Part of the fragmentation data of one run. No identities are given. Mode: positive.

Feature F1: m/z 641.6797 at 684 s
115.0801	4
133.0907	5
175.1365	5
395.2493	4
431.2765	4
439.2778	4
489.3183	4
496.3279	4
505.3210	4
511.3355	5
518.3392	4
533.3488	4
540.3537	4
641.6789	100

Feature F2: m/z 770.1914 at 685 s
117.0965	5
175.1374	5
417.2677	5
438.2893	5
446.2878	6
447.2955	5
467.3079	6
475.3098	6
504.3291	6
533.3483	6
563.3771	5
679.4641	5
737.4977	5
770.1932	100

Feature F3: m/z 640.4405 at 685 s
117.0968	65
389.2495	58
424.2790	65
432.2736	55
439.2794	66
446.2879	87
454.2933	67
467.3129	62
505.3402	60
511.3371	63
533.3468	53
563.3707	64
637.9125	62
638.1817	100

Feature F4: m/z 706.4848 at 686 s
117.0959	4
380.2483	5
389.2522	5
409.2682	6
438.2890	8
447.2936	7
467.3094	7
496.3312	6
505.3351	6
525.3515	5
563.3765	5
621.4178	5
679.4594	7
706.4849	100

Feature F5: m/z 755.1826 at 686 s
117.0953	5
409.2695	5
424.2738	5
438.2882	5
453.2932	5
467.3098	5
482.3151	4
511.3362	5
679.4575	4
706.1483	5
706.4833	7
706.8208	5
737.5005	4
755.1831	100

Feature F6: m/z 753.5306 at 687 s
117.0957	85
175.1363	52
424.2737	52
438.2900	58
447.2932	55
453.2951	56
482.3162	57
511.3356	52
706.1495	89
706.4836	100
706.8176	75
737.5013	50
750.1774	55
750.5119	93

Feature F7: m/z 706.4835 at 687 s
117.0957	4
380.2467	4
389.2524	5
409.2682	6
438.2888	6
447.2933	6
467.3098	7
496.3307	6
505.3345	5
525.3510	4
563.3755	5
621.4167	6
679.4579	6
706.4839	100

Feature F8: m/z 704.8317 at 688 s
117.0959	66
175.1368	50
380.2477	51
389.2522	74
409.2682	84
438.2884	90
447.2927	100
467.3093	99
496.3300	73
505.3334	86
525.3505	63
563.3760	86
621.4174	91
679.4572	95

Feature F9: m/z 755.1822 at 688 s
117.0955	4
409.2671	4
424.2748	5
438.2909	4
447.2916	4
453.2942	6
467.3097	4
482.3142	5
496.3328	4
511.3344	5
706.1495	5
706.4845	6
737.5024	4
755.1821	100

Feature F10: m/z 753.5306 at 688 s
117.0962	98
175.1361	62
409.2695	61
424.2737	69
438.2888	62
453.2943	73
467.3085	67
482.3135	74
511.3357	67
679.4603	78
706.1495	85
706.4898	100
706.8161	62
737.5013	70

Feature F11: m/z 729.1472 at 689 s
706.1513	90
706.4852	100
706.8192	64
707.1536	32
707.4888	16
707.8220	5
711.2293	4
725.4973	42
725.8324	61
726.1664	52
726.5009	24
726.8331	10
727.1710	4
727.4750	4

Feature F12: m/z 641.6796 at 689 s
117.0952	5
409.2703	4
438.2882	6
460.2993	4
467.3103	7
467.8149	4
496.3309	7
505.3243	4
518.3425	5
519.3322	4
525.3552	5
563.3672	4
639.3987	4
641.6785	100

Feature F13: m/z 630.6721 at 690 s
117.0959	4
226.9541	13
373.2390	3
388.2485	3
431.2778	3
438.2910	4
447.2964	3
467.3046	4
490.3258	3
496.3292	6
496.8219	3
504.3366	4
547.3635	3
630.6717	100

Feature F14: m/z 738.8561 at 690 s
117.0954	35
409.2690	28
438.2896	22
447.2960	24
467.3104	23
505.3348	22
679.4572	24
720.8271	37
721.1578	41
721.4940	26
735.4987	82
735.8352	100
736.1707	65
736.5060	33

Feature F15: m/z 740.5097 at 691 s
117.0961	5
409.2697	8
431.2842	5
438.2887	7
447.2953	5
460.3033	7
467.3107	5
489.3233	4
518.3445	4
679.4609	5
720.8273	6
721.1633	9
721.4964	5
740.5106	100

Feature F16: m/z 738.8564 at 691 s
117.0953	49
175.1375	38
409.2692	34
438.2917	38
460.3052	44
489.3205	34
496.3330	38
679.4595	36
720.8304	44
721.1644	49
735.5001	66
735.8382	100
736.1758	63
736.5016	40

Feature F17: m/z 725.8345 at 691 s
409.2700	10
438.2906	9
447.2946	9
467.3110	10
496.3340	8
621.4147	8
706.1520	66
706.4871	69
706.8211	46
707.1559	18
707.4844	7
722.1624	11
722.4922	9
725.8336	100

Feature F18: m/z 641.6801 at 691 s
133.0927	4
380.2501	5
431.2828	6
438.2909	5
447.2876	6
467.3124	5
467.8173	7
496.3276	7
534.3514	4
554.3674	7
563.3707	4
621.4155	6
639.4031	6
641.6805	100

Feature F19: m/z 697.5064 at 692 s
117.0961	73
175.1382	53
380.2488	57
389.2532	56
409.2705	81
438.2919	100
447.2956	90
467.3107	80
496.3339	66
505.3359	69
525.3537	53
563.3782	54
679.4620	51
695.2292	51

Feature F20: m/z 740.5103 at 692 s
117.0967	7
389.2538	5
402.2612	5
431.2827	6
447.2943	5
460.3032	6
467.3121	5
489.3256	6
505.3372	5
547.3661	5
679.4593	5
723.4886	5
737.5025	5
740.5107	100

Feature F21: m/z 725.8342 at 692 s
380.2503	7
389.2559	7
409.2701	8
438.2914	8
447.2965	8
467.3125	10
496.3346	9
505.3384	7
563.3770	6
706.1521	36
706.4886	42
706.8217	24
707.1573	10
725.8358	100

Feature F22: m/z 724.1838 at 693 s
409.2707	9
438.2939	9
447.2965	9
467.3133	9
496.3335	8
505.3372	9
706.1544	29
706.4876	29
706.8220	14
720.8290	63
721.1635	100
721.4991	61
721.8325	33
722.1679	13

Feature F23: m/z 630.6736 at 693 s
117.0960	4
158.9674	4
175.1348	3
226.9562	11
431.2792	5
447.2973	4
460.3111	6
496.3310	4
505.3352	3
512.3334	3
518.3466	5
525.3541	4
554.3752	4
630.6765	100

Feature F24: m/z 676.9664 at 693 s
89.0663	48
115.0807	58
117.0966	100
144.0839	54
410.2619	41
438.2882	47
467.3117	49
468.3023	57
563.3741	51
674.4492	83
674.7002	81
674.9536	64
675.4548	45
676.9671	63

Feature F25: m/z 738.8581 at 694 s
117.0962	100
389.2535	63
431.2824	77
433.2805	62
447.2951	88
460.3036	74
467.3117	78
489.3259	67
496.3343	60
505.3373	65
518.3433	63
607.4045	67
621.4205	64
679.4604	65

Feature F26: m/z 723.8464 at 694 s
117.0961	20
389.2535	19
409.2693	19
438.2889	21
447.2958	23
467.3119	22
496.3326	19
679.4595	22
706.1531	33
706.4880	28
720.8268	92
721.1637	100
721.4958	79
721.8320	36

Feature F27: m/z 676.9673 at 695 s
117.0964	93
133.0888	53
175.1371	56
233.1790	46
389.2546	49
409.2693	55
447.2876	54
467.3154	63
505.3346	48
526.3487	55
656.4412	52
674.7002	100
674.9488	66
675.4496	57

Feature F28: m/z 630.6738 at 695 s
158.9686	8
226.9559	14
389.2530	3
409.2711	4
425.2704	3
438.2904	5
467.3145	5
483.3049	4
496.3342	5
496.8397	5
525.3475	4
554.3712	4
599.3896	3
630.6747	100

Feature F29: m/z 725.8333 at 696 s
389.2538	6
409.2692	7
438.2911	7
447.2938	7
467.3119	9
496.3314	6
505.3351	7
525.3530	5
621.4185	6
679.4611	7
706.1508	10
706.4867	10
706.8189	6
725.8341	100

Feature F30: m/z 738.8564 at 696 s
117.0961	96
402.2606	90
409.2693	98
431.2832	100
438.2891	97
447.2940	97
460.3033	83
489.3217	94
505.3376	86
563.3764	78
665.4429	86
679.4615	94
723.4838	78
736.7421	74

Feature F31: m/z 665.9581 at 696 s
87.0500	32
117.0966	45
226.9556	45
409.2708	32
438.2876	37
447.2949	37
467.3102	32
496.3309	29
525.3518	38
663.4418	57
663.6931	51
663.9500	37
664.2019	34
665.9554	100

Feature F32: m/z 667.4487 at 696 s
117.0955	7
175.1389	7
226.9565	11
380.2487	6
417.2682	7
438.2914	6
446.2867	8
447.2903	7
467.3138	7
475.3072	8
504.3244	7
511.3373	6
562.3678	7
667.4481	100

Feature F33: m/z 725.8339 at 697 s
117.0961	5
380.2475	6
409.2709	9
438.2903	9
447.2946	8
467.3120	9
496.3308	8
505.3360	6
525.3547	6
563.3773	6
621.4187	6
679.4604	8
706.4879	6
725.8336	100

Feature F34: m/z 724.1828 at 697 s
117.0964	74
389.2535	72
409.2695	97
438.2921	92
447.2951	100
467.3114	85
496.3314	96
505.3366	89
563.3770	66
621.4181	77
679.4607	89
720.8269	67
721.1627	95
721.4957	76

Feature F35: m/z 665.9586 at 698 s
117.0954	42
133.0923	32
175.1369	37
226.9552	57
453.2933	29
467.3104	28
483.3115	31
489.3215	28
533.3524	31
612.4124	28
663.4479	52
663.6932	34
663.9458	28
665.9562	100

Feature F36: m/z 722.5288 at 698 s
380.2486	58
389.2530	61
409.2707	94
438.2914	100
447.2947	80
467.3112	100
496.3332	79
505.3360	67
525.3533	65
554.3742	57
563.3787	61
621.4208	70
679.4608	85
720.8254	66

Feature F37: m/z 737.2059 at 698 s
117.0963	76
402.2635	59
409.2710	62
431.2827	78
433.2783	60
438.2907	85
447.2944	82
460.3039	90
467.3102	77
489.3248	100
496.3315	62
518.3472	64
679.4629	61
723.4888	65

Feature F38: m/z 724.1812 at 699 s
117.0961	65
380.2500	56
389.2530	67
409.2690	79
438.2908	99
438.7929	49
447.2957	95
467.3113	100
496.3307	77
505.3350	71
525.3541	69
563.3787	67
621.4196	69
679.4600	84

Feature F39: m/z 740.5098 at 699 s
389.2529	3
409.2701	4
431.2829	5
438.2913	5
447.2956	4
460.3022	5
467.3123	5
489.3257	5
496.3325	3
505.3365	3
518.3439	4
723.4875	4
737.5048	4
740.5096	100

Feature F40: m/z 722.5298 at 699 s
117.0966	52
380.2494	60
389.2535	61
409.2690	88
438.2899	88
447.2951	82
467.3117	100
496.3323	88
505.3347	68
525.3530	73
554.3751	56
563.3782	64
621.4196	73
679.4622	86

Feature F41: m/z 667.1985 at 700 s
133.0902	4
226.9566	6
389.2537	4
409.2745	5
417.2598	5
438.2875	6
460.3026	5
467.3082	6
496.3342	6
525.3525	5
554.3707	4
562.3750	4
583.3935	5
667.1987	100

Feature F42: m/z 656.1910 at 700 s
424.2733	5
439.2810	3
460.3072	4
468.2979	4
482.3195	6
496.3333	4
497.3259	4
511.3379	4
511.8364	4
533.3445	4
547.3625	5
627.4228	3
652.6876	4
656.1909	100

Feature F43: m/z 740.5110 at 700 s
117.0962	4
402.2614	4
409.2712	4
431.2817	4
438.2910	5
447.2955	4
460.3037	4
467.3138	5
489.3247	5
496.3318	4
518.3456	4
723.4864	4
737.5018	5
740.5098	100

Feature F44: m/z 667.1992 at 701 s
117.0969	4
133.0906	4
226.9563	8
380.2501	6
409.2725	6
438.2899	4
467.3145	5
489.3214	4
496.3322	6
496.8340	5
505.3329	4
525.3489	6
554.3801	5
667.1981	100

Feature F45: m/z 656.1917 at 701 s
117.0973	4
133.0918	4
157.1272	3
395.2540	4
424.2745	3
475.3047	4
496.8310	3
511.3359	4
518.3432	4
525.3553	4
526.3489	4
535.3437	3
554.3735	4
656.1906	100

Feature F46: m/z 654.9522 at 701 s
117.0971	63
133.0900	66
409.2697	63
424.2730	84
438.2894	81
453.2958	80
467.3132	72
511.3265	69
555.3638	72
569.3845	83
652.4355	100
652.6873	97
652.9427	88
653.4329	65

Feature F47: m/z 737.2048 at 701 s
117.0963	80
402.2630	71
409.2719	73
431.2804	92
438.2909	74
447.2945	68
460.3045	100
467.3122	90
489.3245	88
496.3329	72
518.3438	71
525.3542	66
547.3666	64
679.4592	71

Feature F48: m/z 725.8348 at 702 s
380.2490	4
389.2532	5
409.2701	6
438.2907	8
447.2953	6
467.3117	8
467.8138	4
496.3335	7
505.3360	5
525.3540	6
563.3776	6
621.4185	6
679.4615	6
725.8344	100

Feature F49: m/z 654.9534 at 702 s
89.0655	72
117.0960	78
380.2490	72
409.2599	75
431.2829	72
438.2840	70
467.3134	81
496.3315	89
511.3331	74
554.3721	78
583.3921	81
598.3952	100
651.4339	74
652.4398	74

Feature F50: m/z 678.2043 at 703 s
117.0970	7
157.1282	6
438.2906	8
447.2906	5
460.3081	5
467.3145	8
496.3317	11
496.8349	8
518.3495	5
525.3565	7
549.3533	5
583.3987	6
675.9526	8
678.2050	100

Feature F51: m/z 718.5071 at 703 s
117.0964	86
175.1373	58
380.2496	67
389.2526	68
409.2700	68
438.2921	100
447.2943	89
467.3122	84
496.3333	73
505.3376	84
525.3522	56
563.3765	70
621.4213	70
679.4620	70

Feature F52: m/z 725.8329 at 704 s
117.0958	4
380.2484	4
389.2520	5
409.2690	6
438.2892	7
447.2936	6
467.3105	8
496.3304	6
505.3357	5
525.3515	5
563.3772	4
621.4193	5
679.4580	6
725.8324	100

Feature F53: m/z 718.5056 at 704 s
117.0959	77
175.1367	68
380.2481	65
389.2518	74
409.2706	79
438.2910	96
447.2948	100
467.3097	86
496.3312	86
505.3356	84
525.3536	63
563.3762	82
621.4175	86
679.4592	88

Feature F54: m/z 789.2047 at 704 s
117.0958	4
409.2696	4
446.2841	4
475.3077	5
504.3278	6
533.3516	4
621.4161	4
679.4570	4
725.8321	4
740.1770	4
740.5103	5
740.8428	4
753.4998	4
789.2062	100

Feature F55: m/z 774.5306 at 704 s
117.0949	5
395.2532	4
424.2728	5
438.2891	4
453.2948	6
467.3127	5
482.3137	6
496.3334	5
511.3386	5
725.4971	12
725.8334	17
726.1643	8
737.5042	4
774.5302	100

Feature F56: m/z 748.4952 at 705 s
725.4980	99
725.8321	100
726.1654	69
726.5019	38
726.8356	14
727.1691	6
744.8422	26
745.1810	41
745.5142	33
745.8484	16
746.1833	6

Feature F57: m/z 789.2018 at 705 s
117.0957	4
175.1366	4
389.2527	3
409.2676	3
447.2899	3
467.3094	4
475.3069	4
496.3276	3
504.3269	4
505.3286	3
533.3444	4
563.3748	3
740.5078	4
789.2039	100

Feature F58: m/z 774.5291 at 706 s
117.0955	5
175.1372	4
409.2679	5
424.2731	4
453.2926	4
482.3127	4
496.3261	4
511.3323	4
725.4971	10
725.8328	12
726.1625	7
726.5024	4
767.5092	4
774.5283	100

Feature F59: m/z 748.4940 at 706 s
725.4963	90
725.8301	100
726.1646	64
726.4983	34
726.8333	15
727.1705	4
744.8431	29
745.1760	44
745.5132	37
745.8442	17
746.1801	10
746.5118	4

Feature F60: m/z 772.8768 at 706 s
117.0957	42
175.1365	34
424.2744	44
438.2887	32
453.2973	45
482.3149	38
496.3304	36
511.3314	34
540.3568	32
621.4161	32
725.4950	84
725.8312	100
726.1630	58
726.5002	32

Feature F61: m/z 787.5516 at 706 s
117.0955	100
157.1265	50
175.1373	59
409.2722	52
446.2829	77
447.2946	46
475.3021	47
504.3310	55
505.3331	54
554.3726	43
621.4186	60
725.8347	52
740.5023	59
753.4959	52

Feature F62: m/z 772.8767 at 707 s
117.0949	60
175.1376	37
424.2727	49
438.2855	45
453.2951	42
467.3114	39
482.3137	44
496.3297	42
505.3307	38
511.3341	39
679.4571	44
725.4953	100
725.8292	88
726.1649	71

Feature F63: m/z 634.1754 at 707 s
90.9812	5
158.9679	12
226.9559	21
409.2633	5
419.2625	4
475.3070	4
496.3251	5
504.3242	4
554.3631	3
569.3790	3
630.9144	5
631.4005	7
632.4036	4
634.1760	100

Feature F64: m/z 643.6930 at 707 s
175.1364	45
395.2542	33
409.2650	35
431.2812	29
438.2868	30
460.3025	30
467.3070	43
496.3306	62
525.3546	50
547.3640	38
554.3751	33
640.4057	100
640.9102	70
641.4205	60

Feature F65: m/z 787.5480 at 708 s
99.0856	51
117.0947	100
175.1364	59
380.2446	55
417.2653	61
447.2928	60
467.3081	65
475.3075	88
496.3282	55
504.3255	82
533.3444	54
562.3686	70
679.4478	52
740.5026	56

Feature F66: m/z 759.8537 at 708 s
175.1361	5
409.2675	4
431.2790	5
447.2921	5
460.3022	6
467.3079	6
489.3206	4
496.3292	5
518.3380	4
737.5003	4
740.1672	13
740.5062	14
740.8420	7
759.8535	100

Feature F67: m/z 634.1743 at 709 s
90.9810	3
158.9681	8
226.9545	19
409.2722	4
431.2793	4
482.3162	5
489.3221	3
496.3332	5
525.3500	3
609.3814	3
621.4180	4
631.3989	7
632.4091	3
634.1760	100

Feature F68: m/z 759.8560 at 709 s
117.0964	4
402.2607	5
431.2818	5
438.2856	5
447.2924	5
460.3015	5
467.3097	6
489.3216	4
491.3193	4
679.4582	4
740.1722	7
740.5084	10
740.8402	5
759.8531	100

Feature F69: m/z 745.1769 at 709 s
409.2661	9
438.2890	8
447.2905	6
467.3083	9
496.3318	7
525.3497	7
725.4977	61
725.8311	80
726.1655	44
726.5000	19
726.8315	8
737.4963	6
741.5063	12
745.1776	100

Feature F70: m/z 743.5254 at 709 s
438.2891	4
467.3082	5
496.3290	5
525.3527	5
725.4966	26
725.8300	26
726.1666	14
726.5031	5
740.1702	69
740.5060	100
740.8401	69
741.1757	38
741.5084	14
741.8420	5

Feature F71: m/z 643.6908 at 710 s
117.0951	51
389.2550	46
402.2612	50
409.2676	63
460.3008	50
467.3118	39
483.3014	42
518.3402	44
525.3530	63
554.3811	44
576.3755	42
640.4116	85
640.9075	100
641.4225	51

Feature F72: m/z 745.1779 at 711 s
409.2683	7
438.2904	8
447.2924	6
467.3095	11
496.3299	6
563.3748	5
679.4615	6
725.4966	40
725.8310	48
726.1647	30
726.4987	13
737.4991	6
741.5132	6
745.1776	100

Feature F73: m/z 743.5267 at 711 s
409.2694	8
438.2883	7
467.3083	8
496.3321	8
725.4963	34
725.8320	35
726.1675	17
726.4987	7
737.4993	7
740.1725	63
740.5056	100
740.8413	65
741.1749	37
741.5095	15

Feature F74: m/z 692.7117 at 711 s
117.0957	5
175.1361	5
226.9551	7
447.2912	5
475.3079	7
511.3367	5
525.3438	9
533.3422	5
555.3638	5
621.4043	5
678.4504	5
689.2074	9
689.4541	7
692.7122	100

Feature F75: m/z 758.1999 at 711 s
117.0962	82
175.1380	90
402.2615	90
409.2692	68
431.2800	82
433.2724	67
438.2897	70
460.2988	77
467.3110	92
489.3213	84
518.3414	86
679.4548	100
754.8485	67
755.1760	69

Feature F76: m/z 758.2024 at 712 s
117.0959	95
389.2527	62
402.2594	64
409.2677	79
431.2815	92
438.2883	100
447.2932	68
460.3036	65
467.3083	90
489.3228	95
496.3310	70
518.3430	60
665.4457	69
737.5029	69

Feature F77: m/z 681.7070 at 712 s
133.0907	5
388.2441	4
446.2842	4
475.3051	6
497.3257	5
526.3391	5
591.3862	5
667.1916	5
678.2008	15
678.4110	8
678.4547	16
678.7014	10
679.4566	5
681.7068	100

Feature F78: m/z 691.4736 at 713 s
99.0857	49
117.0959	68
175.1369	62
226.9562	67
380.2480	55
438.2924	57
447.2878	55
461.2916	56
496.3299	58
554.3727	52
670.9511	56
689.2093	79
689.4489	100
691.4666	93

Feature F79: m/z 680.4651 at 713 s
403.2557	17
417.2672	17
438.2896	17
447.2813	15
461.2929	15
533.3498	18
677.4081	80
677.7091	15
677.9514	52
678.2003	100
678.4105	36
678.4486	41
678.7028	33
680.4688	23

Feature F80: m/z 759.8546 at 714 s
117.0961	4
389.2529	3
409.2680	5
431.2808	4
438.2884	5
447.2927	3
460.3021	4
467.3100	4
489.3211	5
496.3323	4
518.3447	4
525.3547	4
679.4594	3
759.8539	100

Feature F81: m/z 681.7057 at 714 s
424.2757	4
453.2959	4
504.3255	5
519.3345	4
526.3384	4
548.3530	4
577.3847	4
613.4103	4
678.2043	10
678.4183	6
678.4508	6
678.7096	5
679.4550	4
681.7059	100

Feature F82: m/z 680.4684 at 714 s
117.0970	37
175.1377	27
417.2622	34
475.3044	38
496.3269	28
504.3278	31
541.3446	28
548.3572	26
677.2047	27
677.4116	100
677.9548	68
678.2046	98
678.4448	84
680.4696	43

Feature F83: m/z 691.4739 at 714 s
117.0972	56
175.1354	45
226.9534	63
380.2448	42
409.2702	42
438.7869	42
467.3090	62
496.3342	61
525.3553	49
554.3737	46
670.9494	61
679.4513	43
689.2038	54
689.4467	100

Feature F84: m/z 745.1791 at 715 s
117.0962	6
380.2491	5
409.2690	7
438.2891	8
447.2945	6
467.3092	7
467.8117	5
496.3306	7
505.3363	5
525.3506	6
725.4969	6
725.8307	8
737.5015	7
745.1787	100

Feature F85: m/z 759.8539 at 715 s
117.0960	4
380.2490	4
409.2680	4
431.2804	4
438.2898	4
460.3022	5
467.3119	5
489.3232	5
496.3312	4
518.3427	4
547.3635	3
723.4822	4
737.4989	3
759.8539	100

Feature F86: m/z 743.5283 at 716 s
389.2534	45
409.2674	63
438.2879	54
447.2938	52
467.3097	62
496.3321	50
525.3516	47
679.4589	52
725.4959	42
725.8329	42
737.5013	53
740.1732	53
740.5048	100
740.8403	46

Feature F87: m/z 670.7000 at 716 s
381.2336	4
395.2540	5
417.2657	4
504.3235	4
533.8541	4
555.3568	4
577.3748	4
656.1923	4
667.2016	16
667.4447	15
667.6941	7
667.9539	4
668.4481	4
670.7002	100

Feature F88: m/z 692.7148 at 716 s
175.1364	5
186.1278	6
389.2448	4
409.2701	6
439.2820	5
467.3091	5
489.3220	6
496.3293	5
525.3506	5
554.3703	6
583.3889	5
621.4088	5
689.4487	7
692.7117	100

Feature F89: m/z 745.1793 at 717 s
380.2484	5
389.2520	5
409.2685	7
438.2896	8
447.2939	6
467.3091	7
496.3307	7
525.3518	6
554.3719	4
621.4185	5
679.4611	5
725.8332	5
737.5006	5
745.1794	100

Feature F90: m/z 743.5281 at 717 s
117.0960	63
380.2487	69
409.2687	83
438.2891	86
447.2942	75
467.3111	100
496.3315	75
505.3341	67
525.3516	74
563.3762	65
621.4197	67
679.4606	82
737.4999	84
740.5034	81

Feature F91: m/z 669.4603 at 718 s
226.9558	32
405.2433	14
439.2820	14
533.3581	14
665.9552	47
666.2052	69
666.4567	100
666.7061	48
666.9515	51
667.1999	60
667.4451	60
667.6997	24
667.7856	14
667.9442	18

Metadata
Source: Mus musculus
Instrument: impact
Treatment: uninfected control
Extract: 50% methanol
Latitude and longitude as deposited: 32.84 N, 117.26 W
Infection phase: post
Time: day 17 post-infection
Health: healthy
Method: LC-MS C18 positive ESI, maXis Impact
Material: feces
Keywords: Chagas, fecal, Trypanosoma cruzi
Accession: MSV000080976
